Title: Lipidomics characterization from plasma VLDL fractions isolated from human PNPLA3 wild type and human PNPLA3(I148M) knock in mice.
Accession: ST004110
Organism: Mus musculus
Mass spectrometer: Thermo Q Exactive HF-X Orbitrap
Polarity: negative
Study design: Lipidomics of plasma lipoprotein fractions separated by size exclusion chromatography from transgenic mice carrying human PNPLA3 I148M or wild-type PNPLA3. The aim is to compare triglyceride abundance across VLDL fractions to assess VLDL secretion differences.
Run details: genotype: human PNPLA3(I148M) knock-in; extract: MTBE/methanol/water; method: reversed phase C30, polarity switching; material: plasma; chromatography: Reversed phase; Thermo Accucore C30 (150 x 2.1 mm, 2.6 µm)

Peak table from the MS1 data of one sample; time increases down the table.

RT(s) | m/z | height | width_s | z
1689 | 249.0018 | 1.5e5 | 21 | -
1689 | 249.1169 | 5.2e4 | 17 | -
1690 | 212.9647 | 5.6e4 | 143 | -
1690 | 208.0725 | 5.6e4 | 42 | -
1691 | 231.0488 | 4.2e4 | 15 | -
1692 | 335.8916 | 5.1e4 | 8 | -
1693 | 393.9428 | 4.3e4 | 9 | -
1694 | 346.8847 | 5.6e4 | 6 | -
1694 | 235.9185 | 5.1e4 | 11 | -
1694 | 348.8826 | 4.9e4 | 13 | -
1698 | 229.0507 | 5.4e4 | 27 | -
1700 | 304.9144 | 7.3e4 | 30 | -
1700 | 394.8908 | 4.9e4 | 9 | -
1700 | 239.9029 | 4.7e4 | 15 | -
1700 | 245.9890 | 4.5e4 | 6 | -
1700 | 204.9565 | 8.2e4 | 36 | -
1701 | 230.0415 | 4.6e4 | 46 | -
1702 | 249.0099 | 9.1e4 | 5 | -
1702 | 249.1195 | 4.6e4 | 16 | -
1703 | 348.8826 | 5.5e4 | 28 | -
1703 | 281.0836 | 5.0e4 | 8 | -
1704 | 249.9639 | 4.6e4 | 9 | -
1705 | 481.9232 | 4.2e4 | 12 | -
1706 | 285.9090 | 8.1e4 | 56 | -
1706 | 468.9418 | 5.0e4 | 20 | -
1707 | 229.9976 | 4.9e4 | 4 | -
1707 | 356.9141 | 4.8e4 | 11 | -
1710 | 384.9357 | 6.3e4 | 26 | -
1710 | 212.9789 | 5.0e4 | 33 | -
1712 | 224.8904 | 7.1e4 | 8 | -
1712 | 244.0551 | 4.3e4 | 20 | -
1714 | 297.9852 | 6.9e4 | 86 | -
1714 | 247.7947 | 4.6e4 | 8 | -
1717 | 239.0671 | 4.5e4 | 8 | -
1719 | 224.8903 | 7.2e4 | 7 | -
1720 | 229.9976 | 5.5e4 | 7 | -
1720 | 249.1201 | 4.3e4 | 8 | -
1720 | 294.1796 | 4.3e4 | 7 | -
1720 | 225.8970 | 1.9e5 | 4 | -
1720 | 248.8503 | 8.2e4 | 6 | -
1721 | 235.9193 | 5.5e4 | 19 | -
1725 | 281.0837 | 4.2e4 | 10 | -
1725 | 359.9026 | 4.1e4 | 9 | -
1728 | 249.2142 | 4.7e4 | 18 | -
1729 | 312.0429 | 4.9e4 | 6 | -
1732 | 394.8909 | 4.4e4 | 6 | -
1736 | 538.9262 | 4.3e4 | 6 | -
